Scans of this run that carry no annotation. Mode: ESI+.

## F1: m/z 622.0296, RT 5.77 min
[105.0130(5) | 109.0311(6) | 149.1342(6) | 246.9752(5) | 312.9238(5) | 354.9360(5) | 383.9135(6) | 406.9002(5) | 429.2250(5) | 478.2896(6) | 490.0636(11) | 513.1086(5) | 519.2983(5) | 549.1786(5) | 556.7454(6) | 557.9931(8) | 558.2715(6) | 622.0322(100)]

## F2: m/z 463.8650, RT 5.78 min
[183.1195(5) | 319.2423(6) | 355.7841(6) | 369.2910(5) | 394.3115(7) | 409.8297(86) | 410.3319(69) | 410.8336(14) | 418.8376(100) | 419.3379(66) | 419.8429(27) | 427.8430(88) | 428.3439(52) | 428.8467(11) | 429.3461(6) | 436.8490(21) | 437.3493(11) | 446.3525(5)]

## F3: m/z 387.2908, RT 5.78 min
[133.0974(12) | 147.0756(10) | 176.1236(12) | 185.1343(11) | 199.1477(12) | 205.9619(11) | 209.1531(18) | 210.9796(10) | 227.1803(13) | 246.9716(11) | 311.0562(12) | 321.0969(12) | 337.2483(12) | 352.3103(17) | 357.1257(11) | 369.2780(59) | 369.3465(20) | 387.2950(100)]

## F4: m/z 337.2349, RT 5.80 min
[129.0733(4) | 151.0740(3) | 161.1343(3) | 168.0676(3) | 172.9957(3) | 182.0855(3) | 215.0287(3) | 228.0436(4) | 247.1337(3) | 257.9778(3) | 265.1529(3) | 266.9979(3) | 275.0785(3) | 315.6598(3) | 316.2115(3) | 335.1702(3) | 335.2259(3) | 337.2332(100)]

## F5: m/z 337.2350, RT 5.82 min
[108.0938(3) | 159.0307(4) | 177.1651(7) | 208.9625(3) | 237.0410(2) | 248.1622(3) | 252.1617(3) | 261.1736(3) | 268.1057(3) | 294.1491(3) | 306.1581(4) | 307.1451(3) | 307.1936(3) | 316.2087(3) | 318.7110(3) | 326.1573(3) | 335.1691(3) | 337.2359(100)]

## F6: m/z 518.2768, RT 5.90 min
[223.1099(10) | 226.9531(10) | 316.7639(11) | 405.2827(11) | 413.2388(41) | 431.2180(11) | 431.2456(34) | 432.2502(12) | 449.2700(34) | 456.3293(17) | 464.0618(14) | 467.2666(48) | 475.1006(10) | 478.2527(11) | 492.7633(13) | 495.2628(100) | 496.2613(17) | 513.2843(15)]

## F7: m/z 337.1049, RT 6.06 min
[96.0960(11) | 159.9645(14) | 182.0763(15) | 198.1314(12) | 227.9752(11) | 247.1483(12) | 256.1709(21) | 263.0822(11) | 275.0930(10) | 275.1149(12) | 279.1259(17) | 285.1013(12) | 286.0706(9) | 299.0563(12) | 303.0677(17) | 304.1776(15) | 335.2369(10) | 337.1060(100)]

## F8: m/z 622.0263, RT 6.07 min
[175.0797(20) | 270.9425(14) | 286.9467(15) | 299.1497(18) | 329.9582(14) | 333.9590(16) | 336.9491(30) | 372.8688(14) | 438.2002(15) | 475.9935(17) | 530.2770(14) | 540.0069(15) | 541.7032(14) | 602.0563(13) | 614.8030(14) | 619.4133(40) | 620.4037(26) | 622.0335(100)]

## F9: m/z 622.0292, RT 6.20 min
[130.9965(6) | 248.9232(7) | 257.0681(6) | 265.0906(9) | 299.2584(8) | 319.1441(6) | 346.0932(8) | 468.1479(8) | 486.2340(7) | 490.8087(7) | 497.4019(7) | 516.3000(7) | 526.1885(6) | 546.2111(6) | 549.2308(7) | 578.4891(7) | 620.3397(12) | 622.0294(100)]

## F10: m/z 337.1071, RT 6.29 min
[116.0330(12) | 119.0757(12) | 185.1340(16) | 197.1022(11) | 201.0846(14) | 207.0225(11) | 210.0917(17) | 241.0542(15) | 247.1319(14) | 254.2254(16) | 263.0059(16) | 276.1442(11) | 288.0676(20) | 313.2043(12) | 315.2199(12) | 335.1794(16) | 335.2247(25) | 337.1072(100)]

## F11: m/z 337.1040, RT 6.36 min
[80.9556(10) | 163.9783(12) | 164.0220(10) | 174.9608(10) | 208.9036(8) | 239.9641(8) | 263.0710(9) | 265.0910(7) | 265.1524(17) | 271.0420(14) | 292.0794(11) | 295.0156(9) | 300.2055(10) | 301.9811(15) | 305.6654(11) | 331.2148(11) | 335.2145(19) | 337.1037(100)]

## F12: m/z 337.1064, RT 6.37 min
[97.1026(8) | 133.0665(7) | 145.0996(9) | 171.0217(16) | 190.0983(7) | 253.0001(7) | 274.0009(8) | 291.0136(9) | 296.1094(7) | 303.6851(7) | 305.6706(15) | 306.1757(14) | 313.2004(8) | 314.1547(8) | 317.0271(7) | 323.8971(9) | 334.1503(9) | 337.1042(100)]

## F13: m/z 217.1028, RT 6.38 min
[95.0461(12) | 116.9868(9) | 170.9842(10) | 177.0053(10) | 182.2349(5) | 193.0087(17) | 198.0030(13) | 206.9161(11) | 209.0406(12) | 211.0111(9) | 217.1037(100)]

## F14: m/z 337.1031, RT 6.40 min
[95.0909(9) | 131.0004(15) | 163.1138(9) | 169.0282(7) | 179.0276(7) | 185.1190(6) | 190.9180(10) | 234.0325(6) | 242.1940(6) | 245.0541(10) | 248.9774(9) | 281.0116(9) | 296.1796(8) | 305.1874(7) | 321.2617(9) | 326.7289(9) | 331.0850(7) | 337.1052(100)]

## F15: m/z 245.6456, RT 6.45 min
[117.0715(21) | 147.9364(17) | 158.9998(19) | 170.0788(18) | 179.1027(21) | 187.1110(33) | 201.1186(17) | 211.1578(18) | 217.0743(20) | 219.1238(17) | 221.0784(20) | 225.1318(100) | 231.0881(28) | 233.1304(43) | 234.1389(83) | 236.0858(20) | 237.0351(22) | 239.1543(28)]

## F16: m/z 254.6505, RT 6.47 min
[81.0682(16) | 96.1189(27) | 132.0918(17) | 133.1048(16) | 145.0331(15) | 184.1064(20) | 198.1095(22) | 207.1122(32) | 209.0802(16) | 218.8238(16) | 225.1371(33) | 231.1759(23) | 232.9887(22) | 233.1294(100) | 234.1392(98) | 242.1410(20) | 243.1392(32) | 248.1497(19)]

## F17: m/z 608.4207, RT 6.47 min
[149.1374(31) | 170.0304(15) | 193.1287(16) | 197.1347(19) | 245.1620(20) | 343.0277(14) | 357.2792(100) | 412.2616(16) | 431.2040(28) | 447.2372(26) | 449.2619(21) | 469.7600(18) | 554.1539(17) | 566.0233(15) | 570.3213(17) | 574.5313(18) | 599.4105(15) | 608.4275(30)]

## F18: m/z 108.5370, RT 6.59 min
[86.0055(41) | 87.0056(100) | 95.0120(39) | 99.0181(27)]

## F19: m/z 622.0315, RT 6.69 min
[195.0499(8) | 207.0950(9) | 218.0914(8) | 289.9472(13) | 300.9020(8) | 310.9561(9) | 317.0703(12) | 352.9407(14) | 354.0422(9) | 413.9789(9) | 488.0938(10) | 504.3178(8) | 561.7458(8) | 568.7819(8) | 607.9036(9) | 619.8279(8) | 620.4210(10) | 622.0297(100)]

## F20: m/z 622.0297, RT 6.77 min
[148.0049(8) | 212.9218(15) | 225.9241(10) | 271.2771(9) | 287.9484(9) | 389.0106(8) | 393.9689(9) | 396.1425(8) | 413.9717(12) | 439.7916(9) | 448.9441(9) | 455.9924(14) | 458.9529(9) | 491.1473(9) | 533.3052(17) | 539.9969(11) | 609.8311(11) | 622.0263(100)]

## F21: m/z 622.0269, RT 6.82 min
[217.1188(7) | 266.0994(7) | 284.0928(7) | 316.9391(11) | 324.2068(7) | 374.1675(10) | 417.2256(7) | 417.4433(7) | 435.9370(7) | 475.9865(8) | 496.0619(7) | 502.8001(7) | 539.9977(12) | 543.1747(7) | 581.0190(7) | 619.1390(8) | 619.3732(10) | 622.0308(100)]

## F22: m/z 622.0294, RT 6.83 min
[245.1196(5) | 247.9021(6) | 267.9532(5) | 297.2583(5) | 345.3901(7) | 351.9709(10) | 407.0769(6) | 437.2124(8) | 473.2527(5) | 475.9896(9) | 486.9714(6) | 521.0140(6) | 540.0009(6) | 553.1534(5) | 555.0406(8) | 569.6895(5) | 618.4647(6) | 622.0298(100)]

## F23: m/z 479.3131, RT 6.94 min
[141.0614(9) | 159.0927(7) | 206.9309(7) | 243.0186(8) | 306.0037(9) | 329.9942(13) | 354.2963(11) | 354.7315(8) | 355.0981(8) | 377.0595(9) | 396.2269(9) | 412.7203(13) | 414.9351(12) | 441.1700(9) | 441.3540(8) | 459.2642(10) | 476.2512(9) | 479.3177(100)]

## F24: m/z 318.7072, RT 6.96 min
[147.1166(11) | 149.0089(12) | 190.1677(14) | 204.1432(11) | 251.1564(14) | 257.1698(23) | 283.1572(28) | 295.1660(16) | 298.2016(11) | 305.1703(11) | 306.1733(37) | 306.6800(13) | 307.1973(100) | 307.3538(11) | 307.7109(16) | 316.2105(26) | 316.7033(24) | 317.1783(14)]

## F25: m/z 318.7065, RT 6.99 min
[107.0837(11) | 121.1071(14) | 132.9152(14) | 147.1192(19) | 149.1015(12) | 233.1478(14) | 239.1566(12) | 248.1623(16) | 257.1609(17) | 286.6823(15) | 295.1645(15) | 295.6927(13) | 307.1972(100) | 307.7029(42) | 308.1666(13) | 308.2008(32) | 311.1505(17) | 318.7048(14)]

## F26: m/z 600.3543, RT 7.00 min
[127.0375(5) | 160.1261(5) | 235.1505(5) | 241.1498(5) | 282.9388(5) | 311.0747(5) | 314.2386(6) | 381.4041(5) | 531.3196(8) | 559.3198(7) | 577.3425(100) | 578.3457(30) | 579.3363(7) | 582.3193(5) | 590.5708(5) | 595.3509(51) | 596.3591(19) | 597.3434(7)]

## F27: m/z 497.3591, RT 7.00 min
[91.0380(7) | 96.9520(10) | 145.1086(12) | 174.9664(10) | 203.1800(13) | 237.1794(8) | 244.8779(9) | 254.0479(7) | 434.5146(7) | 439.0110(9) | 441.3769(8) | 457.3683(31) | 458.3747(27) | 478.0148(7) | 480.2582(9) | 491.1532(8) | 495.3131(8) | 497.3569(100)]

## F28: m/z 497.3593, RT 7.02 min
[83.0824(8) | 123.1155(8) | 206.9838(8) | 207.1845(7) | 215.1733(9) | 223.1632(9) | 263.1903(10) | 381.3411(8) | 412.0815(10) | 421.3386(8) | 452.1050(8) | 457.3411(10) | 457.3737(30) | 459.3682(9) | 462.1252(8) | 473.1194(8) | 495.2828(12) | 497.3593(100)]

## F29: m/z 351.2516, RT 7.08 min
[125.0196(3) | 177.0755(5) | 205.9812(4) | 222.9418(5) | 252.9747(3) | 270.9259(3) | 281.0515(4) | 282.9623(4) | 287.0152(4) | 299.1268(6) | 310.9954(5) | 312.1891(6) | 317.0392(4) | 322.0035(4) | 327.1538(4) | 345.1848(4) | 349.2726(4) | 351.2515(100)]

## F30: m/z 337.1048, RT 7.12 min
[83.0905(15) | 172.9826(16) | 206.8695(13) | 216.0419(17) | 228.1910(12) | 232.0882(16) | 233.0641(15) | 246.9770(11) | 263.9293(11) | 273.9246(11) | 283.0125(14) | 291.1760(11) | 295.0017(11) | 295.1444(16) | 305.9678(15) | 309.9861(15) | 318.1013(12) | 337.1054(100)]

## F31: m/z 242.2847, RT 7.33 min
[93.0220(5) | 99.1176(3) | 131.0039(4) | 131.9716(5) | 188.0017(4) | 189.0714(7) | 196.9387(6) | 208.9163(5) | 211.0033(5) | 222.1365(5) | 224.0500(7) | 231.1474(13) | 238.0253(3) | 242.2869(100)]

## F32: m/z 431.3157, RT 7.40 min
[121.1034(9) | 143.1074(12) | 157.0994(19) | 159.1122(13) | 196.1214(16) | 253.1996(31) | 271.2062(52) | 294.0464(13) | 326.2712(12) | 334.9553(10) | 335.2687(11) | 337.2045(66) | 355.2119(47) | 359.1987(15) | 402.0708(14) | 413.3103(24) | 429.2584(28) | 431.3119(100)]

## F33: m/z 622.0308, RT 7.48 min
[159.1084(5) | 257.1534(6) | 265.1980(5) | 286.0682(6) | 334.0892(6) | 350.9509(6) | 359.3354(6) | 453.0960(6) | 458.2065(6) | 477.9883(5) | 494.7695(5) | 498.3120(8) | 540.0128(6) | 552.4720(6) | 619.3605(17) | 620.3326(6) | 620.3854(10) | 622.0253(100)]

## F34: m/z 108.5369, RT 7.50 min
[87.0069(67) | 95.0313(54) | 96.0066(100) | 96.1008(62)]

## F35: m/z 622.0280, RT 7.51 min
[173.0190(9) | 256.9982(6) | 266.9221(7) | 286.0754(11) | 290.9212(9) | 345.0949(7) | 413.9724(12) | 438.1728(7) | 483.2897(7) | 493.7897(7) | 524.4752(8) | 531.1808(8) | 531.2242(7) | 558.0107(10) | 581.5079(7) | 619.3733(17) | 620.3890(7) | 622.0253(100)]

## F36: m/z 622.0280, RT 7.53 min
[83.0881(6) | 201.1701(6) | 243.9357(7) | 258.0048(7) | 267.9454(6) | 274.9286(6) | 350.1497(6) | 351.9620(6) | 354.9435(7) | 393.9714(13) | 413.9753(10) | 440.9055(7) | 475.9962(9) | 596.4573(6) | 601.3608(10) | 606.3499(8) | 619.3686(7) | 622.0295(100)]

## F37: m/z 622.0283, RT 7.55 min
[269.9982(7) | 302.9577(7) | 312.7076(7) | 365.2240(7) | 378.1253(9) | 438.9298(8) | 458.2305(7) | 477.9972(8) | 478.1313(9) | 512.2598(7) | 526.5061(7) | 529.4875(7) | 539.9957(9) | 595.1774(11) | 619.3394(8) | 619.3666(7) | 620.3638(11) | 622.0260(100)]

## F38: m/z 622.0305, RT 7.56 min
[136.9236(10) | 204.0845(18) | 245.9309(11) | 247.9330(10) | 261.1725(9) | 299.2674(14) | 336.9824(13) | 351.9499(9) | 377.2160(9) | 419.0674(10) | 452.7650(12) | 473.9742(10) | 514.8543(11) | 527.0061(13) | 571.2411(11) | 585.2128(11) | 619.3640(33) | 622.0258(100)]

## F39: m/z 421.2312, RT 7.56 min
[79.1151(9) | 115.9615(5) | 146.9812(21) | 258.0045(5) | 279.0082(7) | 283.0526(4) | 297.0153(7) | 321.1468(9) | 329.9507(4) | 331.2178(7) | 351.8487(6) | 356.9838(6) | 361.3403(4) | 367.9825(5) | 383.2106(6) | 400.6683(6) | 415.2887(6) | 421.2319(100)]

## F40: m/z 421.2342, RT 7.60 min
[86.1032(13) | 120.0848(13) | 156.9947(14) | 204.0683(22) | 227.2047(12) | 249.1493(18) | 265.9101(18) | 266.2111(13) | 314.2005(13) | 349.2276(12) | 352.1141(12) | 363.2036(13) | 384.0878(22) | 385.3111(12) | 398.0509(15) | 411.2375(13) | 419.1781(70) | 421.2336(100)]

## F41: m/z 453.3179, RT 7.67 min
[84.0169(3) | 115.0356(14) | 145.1004(4) | 189.1562(3) | 247.1730(3) | 257.9104(4) | 261.2221(5) | 262.1904(4) | 274.1006(3) | 282.9531(3) | 301.9408(3) | 313.9600(4) | 335.0946(3) | 404.1230(4) | 410.9605(3) | 425.1655(4) | 451.3086(7) | 453.3210(100)]

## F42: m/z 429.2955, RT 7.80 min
[95.0811(6) | 97.9926(6) | 185.0453(8) | 261.9109(6) | 274.2282(6) | 306.1010(8) | 318.3212(5) | 368.2087(6) | 368.6575(8) | 371.3008(13) | 384.0262(6) | 400.0824(7) | 403.2766(6) | 404.9296(6) | 422.9723(6) | 426.8058(7) | 427.3558(5) | 429.3002(100)]

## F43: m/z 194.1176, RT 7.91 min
[117.0911(12) | 135.0432(18) | 136.0436(9) | 148.0423(13) | 149.0104(7) | 170.9890(9) | 171.9470(10) | 190.9561(13) | 194.1199(100)]

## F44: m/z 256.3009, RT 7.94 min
[85.1024(10) | 113.0338(7) | 131.0026(9) | 143.0815(11) | 149.0116(8) | 163.1164(13) | 176.8876(9) | 215.9842(11) | 223.0518(11) | 225.0014(8) | 233.0339(10) | 237.2108(7) | 243.0020(9) | 256.3020(100)]

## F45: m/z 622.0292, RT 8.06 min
[103.8818(8) | 176.9640(8) | 200.9684(8) | 268.9881(8) | 279.1188(10) | 328.8286(8) | 393.4335(8) | 462.1017(8) | 464.0901(9) | 540.0197(16) | 548.2933(10) | 558.0120(14) | 566.2625(8) | 616.2468(9) | 619.1093(8) | 619.2739(10) | 620.3751(9) | 622.0281(100)]

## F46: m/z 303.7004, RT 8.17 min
[97.9928(10) | 135.1167(15) | 136.0797(11) | 161.0467(11) | 171.1167(11) | 179.0593(12) | 186.9840(12) | 204.1857(12) | 207.1650(15) | 220.8584(12) | 236.7274(14) | 260.1699(18) | 280.6906(38) | 281.1952(14) | 287.7996(10) | 292.1895(100) | 292.6939(55) | 301.7060(18)]

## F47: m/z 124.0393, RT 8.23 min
[106.0274(4) | 124.0401(100)]

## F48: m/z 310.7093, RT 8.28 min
[97.9884(9) | 139.0168(13) | 161.1355(12) | 231.1547(19) | 240.1648(63) | 249.1704(46) | 258.1708(13) | 269.1463(9) | 287.6909(13) | 292.2651(12) | 295.2454(11) | 296.7062(10) | 299.2011(100) | 299.7082(40) | 301.6975(10) | 308.2075(47) | 308.7102(9) | 310.7051(15)]

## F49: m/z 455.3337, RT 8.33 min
[121.1097(13) | 201.0469(7) | 223.0121(8) | 233.0770(9) | 287.1179(10) | 296.9157(6) | 306.9455(8) | 314.9124(6) | 364.2998(6) | 367.0183(8) | 370.9572(7) | 402.2305(7) | 402.6707(8) | 413.7920(9) | 432.8514(10) | 439.3450(6) | 453.3434(6) | 455.3341(100)]

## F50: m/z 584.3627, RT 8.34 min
[117.0600(7) | 202.1689(6) | 234.1538(7) | 308.9954(7) | 338.0179(7) | 344.9238(7) | 444.9346(8) | 467.2879(7) | 499.5074(7) | 522.1080(7) | 541.3779(10) | 547.1530(6) | 559.8308(7) | 561.3504(100) | 562.3484(18) | 569.7037(8) | 579.3558(36) | 584.3602(7)]

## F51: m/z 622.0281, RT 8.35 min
[127.9688(7) | 163.1562(11) | 214.9030(7) | 245.9283(7) | 266.9456(7) | 308.9340(9) | 407.0474(7) | 417.0752(7) | 434.6960(8) | 442.0334(8) | 510.8311(9) | 533.3526(7) | 540.0038(22) | 556.3713(9) | 561.3585(20) | 619.3638(9) | 620.4379(10) | 622.0244(100)]

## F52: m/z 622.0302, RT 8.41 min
[229.9170(6) | 240.0943(6) | 289.9323(6) | 337.1140(9) | 337.2420(9) | 355.2117(6) | 405.7125(9) | 475.9920(10) | 477.1830(6) | 480.9607(9) | 514.9201(9) | 540.0237(8) | 542.2332(6) | 597.1781(7) | 619.2617(7) | 619.3651(7) | 619.4297(11) | 622.0304(100)]

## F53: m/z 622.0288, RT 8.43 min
[117.9589(8) | 212.9145(9) | 274.9324(11) | 287.9529(8) | 331.9673(10) | 355.9410(8) | 385.1573(8) | 391.9675(10) | 395.9554(14) | 396.8391(11) | 484.9875(8) | 502.0041(8) | 537.3896(11) | 538.0344(9) | 562.8649(12) | 584.2646(9) | 619.3664(10) | 622.0259(100)]

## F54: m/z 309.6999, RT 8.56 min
[111.1206(13) | 167.1467(14) | 177.1649(15) | 193.1125(14) | 230.1258(12) | 239.1543(18) | 248.1585(25) | 271.1040(16) | 274.0906(12) | 286.6866(28) | 295.6867(16) | 297.1977(24) | 298.1950(100) | 298.6946(66) | 299.9484(15) | 304.1924(14) | 307.1988(49) | 307.6966(45)]

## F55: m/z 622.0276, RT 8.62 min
[198.0930(7) | 206.1205(7) | 246.9217(7) | 269.9334(7) | 282.0924(8) | 322.2725(11) | 354.9720(9) | 425.6685(8) | 457.9868(7) | 476.0023(10) | 477.9777(11) | 488.1898(7) | 497.3074(7) | 619.3690(15) | 619.4395(20) | 620.2682(8) | 620.4345(10) | 622.0263(100)]

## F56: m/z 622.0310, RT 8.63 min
[186.1400(6) | 241.9818(7) | 245.0835(7) | 246.9221(6) | 260.9807(8) | 280.8521(7) | 287.9477(7) | 331.8485(7) | 342.0440(6) | 344.9194(6) | 393.9602(7) | 400.0972(8) | 516.7491(6) | 520.0017(6) | 619.3650(13) | 619.4612(10) | 620.3880(6) | 622.0271(100)]

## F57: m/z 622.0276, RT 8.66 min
[161.0616(10) | 164.9850(10) | 247.9310(13) | 351.9680(13) | 378.7995(13) | 414.9792(11) | 440.7185(11) | 440.7915(12) | 477.9989(11) | 497.2333(14) | 519.1617(12) | 520.0288(14) | 540.0125(15) | 577.7554(11) | 611.2937(10) | 619.4429(31) | 620.2249(13) | 622.0231(100)]

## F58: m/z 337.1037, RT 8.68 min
[152.0682(12) | 189.1290(24) | 204.9153(9) | 223.9739(10) | 233.1540(12) | 236.9587(9) | 245.9542(13) | 249.1819(9) | 287.0032(12) | 289.0041(11) | 292.9825(11) | 293.1541(15) | 294.8574(11) | 295.0322(11) | 301.1232(12) | 303.1838(12) | 304.1146(11) | 337.1043(100)]

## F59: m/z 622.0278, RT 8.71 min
[137.0039(12) | 218.1145(8) | 245.9357(15) | 379.1835(8) | 411.4373(7) | 455.2628(9) | 461.2611(7) | 475.9814(8) | 477.9961(11) | 496.5941(10) | 566.9297(7) | 577.3399(7) | 599.3332(8) | 619.2267(8) | 619.3720(19) | 619.4440(97) | 620.4420(39) | 622.0269(100)]

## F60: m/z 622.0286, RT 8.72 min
[162.8617(3) | 175.1504(3) | 183.0251(3) | 289.9438(5) | 353.1898(4) | 401.9371(5) | 448.9370(4) | 524.6312(4) | 537.9622(4) | 573.3454(4) | 591.6239(3) | 606.5095(4) | 619.3660(6) | 619.4393(100) | 619.8859(5) | 620.3817(8) | 620.4422(29) | 622.0277(44)]

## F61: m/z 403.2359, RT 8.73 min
[157.0883(14) | 174.0925(24) | 185.0760(13) | 188.1077(58) | 201.0943(15) | 202.1197(25) | 214.1208(16) | 228.1395(36) | 247.9798(14) | 266.1491(15) | 297.9621(16) | 345.1617(20) | 346.1686(14) | 358.1806(15) | 359.1821(16) | 388.2090(22) | 401.3120(20) | 403.2354(100)]

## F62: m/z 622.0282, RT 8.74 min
[117.0907(4) | 210.9233(4) | 267.9489(3) | 309.9475(4) | 322.0935(3) | 330.9466(4) | 437.2345(6) | 448.9390(4) | 478.0000(5) | 502.6070(4) | 515.9445(3) | 540.0071(7) | 616.9125(3) | 619.3543(7) | 619.4428(100) | 620.3709(4) | 620.4428(26) | 622.0340(45)]

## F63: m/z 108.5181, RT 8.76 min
[87.0044(79) | 95.0120(65) | 96.0088(71) | 96.1075(79) | 98.0139(100) | 105.0315(88)]

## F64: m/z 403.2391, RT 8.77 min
[188.1091(20) | 196.0257(8) | 198.0944(10) | 202.1213(12) | 213.1114(7) | 228.1367(23) | 302.1297(7) | 305.1613(8) | 314.7579(7) | 330.1710(9) | 355.9956(8) | 373.1919(12) | 374.1972(8) | 387.2094(23) | 388.2188(10) | 389.1541(7) | 401.3129(10) | 403.2406(100)]

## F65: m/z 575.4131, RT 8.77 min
[115.9676(4) | 127.0333(3) | 195.0008(3) | 223.1119(3) | 276.0591(4) | 352.8707(3) | 392.9851(3) | 393.1585(4) | 394.9706(3) | 435.1705(3) | 451.0539(3) | 493.0081(3) | 503.5561(3) | 505.0919(3) | 518.1216(3) | 527.0055(5) | 535.2607(11) | 575.4117(100)]

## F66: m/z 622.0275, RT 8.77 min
[177.0170(4) | 229.0511(6) | 248.9130(5) | 253.9496(5) | 264.1469(4) | 328.9467(4) | 331.9492(4) | 332.1071(4) | 333.9537(4) | 338.0535(5) | 393.9731(9) | 438.6722(6) | 456.9917(6) | 487.7735(5) | 586.2053(5) | 619.4368(100) | 620.4361(24) | 622.0319(24)]

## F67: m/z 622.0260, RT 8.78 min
[81.0627(6) | 167.0128(6) | 186.9563(5) | 205.1388(5) | 224.9977(6) | 252.1206(5) | 254.9372(6) | 296.8659(6) | 368.8399(8) | 370.1003(6) | 540.0247(6) | 541.0179(6) | 552.5192(6) | 579.2308(5) | 619.3682(22) | 619.4344(99) | 620.4640(16) | 622.0310(100)]

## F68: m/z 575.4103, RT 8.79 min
[145.0900(5) | 275.9511(3) | 279.1261(5) | 291.2288(3) | 334.1135(6) | 383.0170(4) | 404.1847(3) | 434.1538(3) | 459.9928(4) | 475.8656(4) | 527.2737(4) | 529.5120(9) | 535.2672(9) | 535.7336(4) | 540.4958(4) | 541.5139(3) | 548.9503(3) | 575.4122(100)]

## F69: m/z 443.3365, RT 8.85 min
[159.1215(5) | 177.1667(4) | 194.0126(5) | 221.1902(8) | 241.1984(4) | 254.9880(4) | 261.1261(4) | 287.2404(4) | 312.8883(4) | 359.2099(4) | 359.2442(4) | 379.1729(4) | 381.1216(5) | 397.3422(11) | 411.3579(5) | 425.3074(4) | 426.3226(5) | 443.3336(100)]

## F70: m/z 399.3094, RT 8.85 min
[90.9648(4) | 125.0038(4) | 132.8825(3) | 135.1081(5) | 169.0608(3) | 201.1556(5) | 211.8911(4) | 304.9686(3) | 315.0886(4) | 317.1995(4) | 337.2122(4) | 370.0809(3) | 376.0538(4) | 382.2326(4) | 388.2683(4) | 393.0334(7) | 397.2262(14) | 399.3094(100)]

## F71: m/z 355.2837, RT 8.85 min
[114.9133(4) | 117.0758(4) | 119.0658(7) | 144.9928(4) | 145.0140(7) | 205.0251(7) | 221.8591(5) | 224.9384(6) | 262.9839(7) | 300.0638(5) | 308.8817(5) | 312.0092(6) | 312.0652(4) | 331.2107(5) | 331.3004(7) | 332.2940(5) | 336.7632(8) | 355.2814(100)]

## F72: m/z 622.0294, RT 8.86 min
[164.9592(12) | 196.9655(11) | 252.9077(13) | 267.0935(11) | 269.9394(16) | 270.1203(16) | 322.2469(11) | 346.0392(11) | 348.1223(11) | 355.7701(12) | 376.6747(14) | 393.9739(12) | 415.9640(11) | 475.9911(25) | 494.1163(13) | 610.4755(12) | 619.3728(13) | 622.0304(100)]

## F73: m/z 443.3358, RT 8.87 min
[163.1104(11) | 165.1656(7) | 167.1147(12) | 189.1594(8) | 190.1681(8) | 215.0559(7) | 271.1912(7) | 291.1876(7) | 338.8762(9) | 359.2448(7) | 368.6997(8) | 397.3368(11) | 415.1205(8) | 423.2990(7) | 425.3042(13) | 425.3586(8) | 433.6892(7) | 443.3387(100)]

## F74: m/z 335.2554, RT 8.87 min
[83.0199(13) | 133.0839(9) | 188.0175(11) | 214.9478(9) | 226.0471(7) | 241.2786(7) | 243.9600(12) | 258.9956(9) | 266.9555(9) | 270.9297(8) | 271.2384(5) | 293.9820(10) | 295.0077(12) | 296.1833(14) | 311.9895(12) | 313.2072(10) | 335.2523(100)]

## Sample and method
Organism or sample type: Mus musculus
Mass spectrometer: maXis
Study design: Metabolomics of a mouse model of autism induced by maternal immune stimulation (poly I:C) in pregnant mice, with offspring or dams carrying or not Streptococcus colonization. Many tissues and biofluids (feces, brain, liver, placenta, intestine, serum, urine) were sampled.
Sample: material: cecum
Dataset: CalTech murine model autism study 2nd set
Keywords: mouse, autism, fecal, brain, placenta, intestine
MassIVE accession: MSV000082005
